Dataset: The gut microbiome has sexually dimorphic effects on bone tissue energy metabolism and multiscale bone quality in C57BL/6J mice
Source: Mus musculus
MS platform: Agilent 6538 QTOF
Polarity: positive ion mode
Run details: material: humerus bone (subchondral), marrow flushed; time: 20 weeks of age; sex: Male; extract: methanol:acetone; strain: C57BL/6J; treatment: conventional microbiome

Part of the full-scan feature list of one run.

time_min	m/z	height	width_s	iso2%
6.75	331.996	4.2e3	19	-
6.75	149.935	1.8e3	18	-
6.77	125.964	2.1e3	29	-
6.79	580.348	3.2e3	5	-
6.82	129.933	2.1e3	8	-
6.84	120.078	4.0e3	41	-
6.84	126.997	2.8e3	14	-
6.86	217.097	4.6e3	16	-
6.89	120.964	4.2e3	14	-
6.89	217.103	4.2e3	19	-
6.91	601.850	5.6e3	7	-
6.91	110.005	4.8e3	74	-
6.91	113.939	4.8e3	12	-
6.91	622.249	4.3e3	8	-
6.91	312.630	4.2e3	7	-
6.91	660.228	4.0e3	7	-
6.91	362.109	3.7e3	5	-
6.93	303.643	6.6e3	8	-
6.93	648.273	3.8e3	8	-
6.93	658.228	3.4e3	8	-
6.93	658.299	3.2e3	7	-
6.95	124.994	2.5e3	10	-
6.98	139.121	4.4e3	54	-
7.00	140.540	5.2e3	5	-
7.02	275.626	7.1e3	5	-
7.02	237.987	6.4e3	12	-
7.02	603.292	5.4e3	5	-
7.02	459.241	5.3e3	7	-
7.02	279.642	4.9e3	8	-
7.04	516.301	7.6e3	5	-
7.04	148.529	6.8e3	10	-
7.04	576.275	6.5e3	7	-
7.04	147.087	6.4e3	257	-
7.04	580.281	5.2e3	8	-
7.04	128.960	4.9e3	83	-
7.04	139.100	4.8e3	16	-
7.04	120.968	4.6e3	14	-
7.04	116.069	2.7e3	46	-
7.07	113.935	5.5e3	20	-
7.09	217.103	4.5e3	16	-
7.09	126.089	2.5e3	22	-
7.11	133.036	5.5e3	10	-
7.11	425.224	3.7e3	7	-
7.11	623.864	3.6e3	7	-
7.11	226.152	2.7e3	5	-
7.13	102.951	7.6e3	138	-
7.13	146.064	7.5e3	31	-
7.13	115.960	5.4e3	61	-
7.13	167.152	3.3e3	42	-
7.13	417.216	3.3e3	10	-
7.16	288.014	3.9e3	22	-
7.16	261.156	3.8e3	10	-
7.16	176.113	3.0e3	31	-
7.16	290.013	2.5e3	20	-
7.18	137.917	1.9e3	11	-
7.20	120.964	5.0e3	16	-
7.20	141.933	3.4e3	79	-
7.20	132.075	3.1e3	59	-
7.23	139.117	3.8e3	22	-
7.23	123.154	2.2e3	191	-
7.25	116.951	2.3e3	10	-
7.27	175.118	5.6e3	30	-
7.27	121.086	2.4e3	94	-
7.27	305.154	2.3e3	22	-
7.27	123.054	2.3e3	16	-
7.29	133.964	2.7e3	41	-
7.29	124.326	1.6e3	11	-
7.32	439.900	5.0e3	5	-
7.32	114.088	2.3e3	7	-
7.32	645.875	2.2e3	5	-
7.32	116.970	2.1e3	139	-
7.32	139.984	1.9e3	12	-
7.34	117.957	2.4e3	40	-
7.34	129.933	2.1e3	14	-
7.34	124.241	1.8e3	15	-
7.34	125.134	1.3e3	16	-
7.36	160.947	2.2e3	125	-
7.36	299.061	2.0e3	18	-
7.38	133.036	3.8e3	16	-
7.41	246.857	2.7e3	124	-
7.41	248.893	1.7e3	26	-
7.43	124.276	1.5e3	11	-
7.45	126.097	2.6e3	19	-
7.45	124.229	1.5e3	10	-
7.48	115.956	6.1e3	46	-
7.50	113.935	5.0e3	26	-
7.50	670.365	4.3e3	7	-
7.50	305.148	1.8e3	12	-
7.52	108.957	3.4e3	23	-
7.52	131.959	2.5e3	18	-
7.54	115.975	6.4e3	187	-
7.54	217.097	4.1e3	35	-
7.54	125.984	3.5e3	93	-
7.54	226.152	2.5e3	60	-
7.54	220.932	1.7e3	14	-
7.57	141.953	6.4e3	161	-
7.57	143.995	5.2e3	119	-
7.57	288.918	1.9e3	31	-
7.59	162.916	5.1e3	110	-
7.59	221.874	2.7e3	78	-
